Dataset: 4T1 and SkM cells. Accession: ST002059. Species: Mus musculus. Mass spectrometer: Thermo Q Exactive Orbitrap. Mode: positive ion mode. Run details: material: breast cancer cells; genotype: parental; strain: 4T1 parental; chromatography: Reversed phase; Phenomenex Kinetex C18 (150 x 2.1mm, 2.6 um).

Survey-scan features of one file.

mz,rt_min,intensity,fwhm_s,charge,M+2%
113.096,0.05,1.6e4,7,-,-
170.117,0.06,1.9e4,4,-,-
132.975,0.07,1.6e4,13,-,-
163.075,0.08,1.7e4,7,-,-
174.976,0.08,1.5e4,3,-,-
118.065,0.09,1.8e4,16,-,-
96.526,0.09,1.6e4,4,-,-
110.522,0.09,3.5e5,4,-,-
130.509,0.09,2.6e4,7,-,-
160.973,0.09,2.1e4,3,-,-
187.960,0.09,1.7e4,2,-,-
188.978,0.09,1.5e4,3,-,-
158.012,0.10,2.5e4,30,-,-
164.994,0.10,1.7e4,2,-,-
215.164,0.10,1.6e4,3,-,-
85.040,0.10,1.6e4,3,-,-
253.216,0.10,1.6e4,3,-,-
131.997,0.11,2.4e4,5,-,-
130.522,0.11,2.3e4,16,-,-
237.221,0.11,1.7e4,4,-,-
209.043,0.11,1.7e4,5,-,-
119.086,0.11,1.6e4,3,-,-
226.012,0.12,2.3e4,8,-,-
173.023,0.12,2.3e4,13,-,-
302.914,0.12,2.0e4,3,-,-
124.112,0.12,1.9e4,7,-,-
205.086,0.12,1.7e4,4,-,-
198.091,0.12,1.6e4,3,-,-
112.520,0.12,2.7e4,3,-,-
299.149,0.12,1.8e4,3,-,-
110.522,0.13,3.3e5,1,-,-
90.020,0.13,1.8e4,6,-,-
151.937,0.14,1.9e4,9,-,-
109.065,0.14,1.8e4,3,-,-
104.008,0.14,1.8e4,9,-,-
179.064,0.14,1.5e4,1,-,-
104.107,0.14,2.9e4,12,-,-
103.039,0.14,2.1e4,14,-,-
86.026,0.15,1.6e4,7,-,-
82.019,0.15,1.6e4,2,-,-
174.976,0.16,1.6e4,4,-,-
127.982,0.16,1.5e4,3,-,-
254.949,0.16,2.2e4,6,-,-
177.007,0.16,2.0e4,28,-,-
331.915,0.16,2.0e4,5,-,-
176.030,0.16,2.0e4,4,-,-
215.164,0.16,2.0e4,2,-,-
100.024,0.16,1.9e4,6,-,-
103.532,0.16,1.8e4,8,-,-
101.509,0.16,1.7e4,7,-,-
297.242,0.16,1.6e4,2,-,-
110.522,0.17,3.3e5,3,-,-
107.085,0.17,1.7e4,6,-,-
109.515,0.18,1.5e4,3,-,-
112.520,0.19,2.8e4,4,-,-
129.054,0.19,2.7e4,6,-,-
284.266,0.19,1.7e4,3,-,-
97.065,0.20,2.5e4,30,-,-
112.029,0.20,1.8e4,6,-,-
117.028,0.20,2.8e4,17,-,-
129.054,0.20,2.5e4,5,-,-
392.287,0.20,1.9e4,4,-,-
119.085,0.20,1.9e4,3,-,-
117.935,0.20,1.4e4,3,-,-
201.148,0.21,1.7e4,5,-,-
124.112,0.21,1.7e4,3,-,-
125.972,0.21,1.7e4,3,-,-
191.001,0.22,2.1e4,6,-,-
125.038,0.22,1.7e4,2,-,-
141.055,0.22,1.5e4,5,-,-
176.030,0.22,1.5e4,3,-,-
137.060,0.22,2.7e4,30,-,-
226.012,0.22,2.4e4,12,-,-
112.038,0.22,2.2e4,4,-,-
170.117,0.22,2.0e4,10,-,-
120.102,0.22,1.7e4,4,-,-
100.014,0.23,2.2e4,13,-,-
140.071,0.24,1.4e4,4,-,-
128.118,0.24,2.1e4,11,-,-
199.029,0.24,1.7e4,6,-,-
209.946,0.24,1.7e4,7,-,-
110.522,0.25,3.1e5,4,-,-
179.064,0.25,1.8e4,4,-,-
75.100,0.25,1.9e4,7,-,-
89.035,0.25,1.5e4,5,-,-
113.036,0.26,3.4e4,3,-,-
253.216,0.26,2.3e4,3,-,-
140.082,0.26,2.2e4,16,-,-
117.934,0.26,2.0e4,4,-,-
117.102,0.26,1.9e4,18,-,-
154.086,0.26,1.9e4,5,-,-
254.949,0.26,1.6e4,5,-,-
112.520,0.27,3.3e4,7,-,-
142.961,0.27,2.4e4,4,-,-
123.545,0.27,1.9e4,10,-,-
107.085,0.27,1.8e4,15,-,-
113.023,0.27,1.8e4,7,-,-
187.096,0.27,2.2e4,17,-,-
86.026,0.27,1.9e4,5,-,-
103.034,0.27,1.6e4,3,-,-
111.092,0.27,1.5e4,3,-,-
115.087,0.28,1.9e4,10,-,-
160.972,0.29,1.8e4,6,-,-
205.086,0.29,1.6e4,13,-,-
138.055,0.30,2.6e4,4,-,-
188.128,0.30,1.7e4,3,-,-
299.148,0.30,1.5e4,9,-,-
129.054,0.30,2.2e4,7,-,-
165.091,0.30,2.2e4,26,-,-
127.981,0.30,1.4e4,3,-,-
113.036,0.31,4.2e4,3,-,-
138.480,0.31,2.4e4,3,-,-
90.008,0.31,2.2e4,6,-,-
183.986,0.32,2.6e4,2,-,-
142.961,0.32,2.5e4,6,-,-
111.080,0.32,1.7e4,25,-,-
95.031,0.32,3.0e4,4,-,-
67.510,0.32,2.2e4,3,-,-
140.002,0.32,2.0e4,11,-,-
201.972,0.32,1.9e4,15,-,-
139.048,0.33,2.8e4,29,-,-
186.118,0.33,2.2e4,18,-,-
118.967,0.33,1.9e4,4,-,-
100.033,0.34,2.6e5,32,-,-
109.515,0.34,3.1e4,4,-,-
90.020,0.34,2.1e4,15,-,-
159.965,0.34,2.0e4,12,-,-
297.242,0.34,1.8e4,7,-,-
112.037,0.34,1.8e4,4,-,-
254.949,0.34,1.7e4,6,-,-
284.266,0.34,1.7e4,10,-,-
132.977,0.34,1.7e4,2,-,-
126.955,0.34,1.6e4,4,-,-
167.143,0.34,1.5e4,5,-,-
224.988,0.34,1.5e4,4,-,-
188.978,0.34,1.4e4,3,-,-
110.522,0.35,2.9e5,2,-,-
111.537,0.35,2.6e4,3,-,-
142.961,0.35,2.3e4,9,-,-
113.023,0.35,1.9e4,15,-,-
142.967,0.35,1.5e4,2,-,-
146.053,0.35,1.3e4,4,-,-
88.525,0.35,3.5e4,31,-,-
113.035,0.35,2.2e4,2,-,-
120.081,0.35,1.8e4,18,-,-
135.945,0.35,1.4e4,3,-,-
135.117,0.36,2.3e4,28,-,-
235.000,0.36,1.9e4,9,-,-
118.065,0.36,1.7e4,2,-,-
139.050,0.36,1.4e4,5,-,-
132.978,0.37,1.4e4,2,-,-
113.035,0.37,3.8e4,3,-,-
129.054,0.37,2.8e4,6,-,-
120.102,0.37,1.9e4,3,-,-
160.973,0.37,1.9e4,5,-,-
170.117,0.37,1.9e4,9,-,-
163.002,0.37,1.8e4,16,-,-
110.522,0.38,2.8e5,5,-,-
104.107,0.38,2.5e4,7,-,-
163.075,0.38,2.1e4,22,-,-
103.532,0.38,2.0e4,4,-,-
170.958,0.38,1.9e4,22,-,-
121.072,0.38,1.9e4,18,-,-
196.993,0.38,1.8e4,9,-,-
106.023,0.38,1.7e4,16,-,-
140.951,0.38,1.7e4,3,-,-
179.064,0.38,1.7e4,2,-,-
199.029,0.38,1.7e4,4,-,-
154.086,0.38,1.5e4,5,-,-
187.960,0.38,1.4e4,3,-,-
183.985,0.39,2.3e4,8,-,-
108.958,0.39,1.9e4,15,-,-
103.039,0.39,1.8e4,6,-,-
115.530,0.39,1.7e4,5,-,-
104.532,0.39,2.5e4,14,-,-
127.972,0.39,1.8e4,7,-,-
131.997,0.39,1.8e4,16,-,-
195.099,0.39,1.6e4,6,-,-
177.957,0.40,1.8e4,17,-,-
331.915,0.40,1.5e4,4,-,-
67.510,0.40,1.9e4,6,-,-
152.016,0.42,1.5e4,5,-,-
115.087,0.42,1.8e4,13,-,-
142.991,0.42,1.5e4,2,-,-
169.017,0.42,1.3e4,3,-,-
88.509,0.43,2.3e4,4,-,-
166.086,0.43,2.0e4,9,-,-
117.055,0.43,2.0e4,15,-,-
75.100,0.43,1.8e4,4,-,-
215.983,0.43,1.7e4,5,-,-
235.000,0.43,1.7e4,7,-,-
176.030,0.43,1.6e4,2,-,-
119.086,0.43,1.5e4,12,-,-
127.981,0.43,1.3e4,3,-,-
113.036,0.44,5.0e4,4,-,-
115.957,0.44,2.4e4,27,-,-
159.962,0.44,2.1e4,9,-,-
151.937,0.44,2.0e4,12,-,-
164.067,0.44,2.0e4,11,-,-
181.014,0.44,1.9e4,10,-,-
